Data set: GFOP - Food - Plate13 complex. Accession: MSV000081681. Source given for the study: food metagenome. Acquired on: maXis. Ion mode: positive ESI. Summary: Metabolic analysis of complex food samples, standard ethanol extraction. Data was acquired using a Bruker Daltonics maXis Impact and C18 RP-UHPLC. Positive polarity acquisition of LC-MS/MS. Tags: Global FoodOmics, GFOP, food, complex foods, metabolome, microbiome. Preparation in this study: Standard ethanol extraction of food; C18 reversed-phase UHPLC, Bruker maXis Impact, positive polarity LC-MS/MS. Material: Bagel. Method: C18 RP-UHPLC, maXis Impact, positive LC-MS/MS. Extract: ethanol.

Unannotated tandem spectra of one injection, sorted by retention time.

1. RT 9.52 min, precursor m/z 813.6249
+++ (> 50 %) at m/z 184.0735.
++ (10–50 %) at m/z 146.9817 / 810.5922.
+ (≤ 10 %) at m/z 185.0773 / 604.5404 / 626.5253 / 627.5242 / 750.5143 / 751.5187 / 809.5846 / 811.5975 / 813.6172.

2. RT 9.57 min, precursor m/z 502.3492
+++ (> 50 %) at m/z 502.3472.
++ (10–50 %) at m/z 499.3965.
+ (≤ 10 %) at m/z 89.0626 / 229.1422 / 333.1831 / 365.1076 / 500.4022.

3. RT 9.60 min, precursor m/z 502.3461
+++ (> 50 %) at m/z 502.3468.
++ (10–50 %) at m/z 499.3993.
+ (≤ 10 %) at m/z 324.3238 / 333.1870.

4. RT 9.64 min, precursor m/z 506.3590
+++ (> 50 %) at m/z 184.0718 / 365.1075 / 503.3442.

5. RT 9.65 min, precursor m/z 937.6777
+++ (> 50 %) at m/z 937.6798.
+ (≤ 10 %) at m/z 146.9816 / 177.1112 / 184.0671 / 213.2228 / 301.2751 / 749.4853 / 768.5558 / 808.5765 / 809.5800.

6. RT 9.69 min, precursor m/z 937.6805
+++ (> 50 %) at m/z 937.6796.
+ (≤ 10 %) at m/z 184.0728 / 749.5146 / 808.5818 / 809.5894.

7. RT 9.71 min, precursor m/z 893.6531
+++ (> 50 %) at m/z 893.6529.
+ (≤ 10 %) at m/z 184.0739 / 341.3012 / 502.3335 / 605.5518 / 629.5541 / 630.5540 / 631.5627 / 808.5882.

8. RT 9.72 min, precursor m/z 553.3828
+++ (> 50 %) at m/z 553.3815.
++ (10–50 %) at m/z 550.6265.
+ (≤ 10 %) at m/z 333.1903 / 377.2002 / 551.6295.

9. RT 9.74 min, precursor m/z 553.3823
+++ (> 50 %) at m/z 553.3813.
++ (10–50 %) at m/z 550.6290.
+ (≤ 10 %) at m/z 333.1875 / 550.5590 / 551.6305.

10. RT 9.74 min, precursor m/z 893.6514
+++ (> 50 %) at m/z 893.6542.
+ (≤ 10 %) at m/z 184.0719 / 629.5524 / 630.5525 / 631.5525 / 809.5784.

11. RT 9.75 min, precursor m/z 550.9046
+++ (> 50 %) at m/z 289.1637 / 375.2014.

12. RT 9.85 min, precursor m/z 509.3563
+++ (> 50 %) at m/z 509.3553.
+ (≤ 10 %) at m/z 89.0594 / 289.1597 / 505.3265 / 506.3477 / 507.5766.
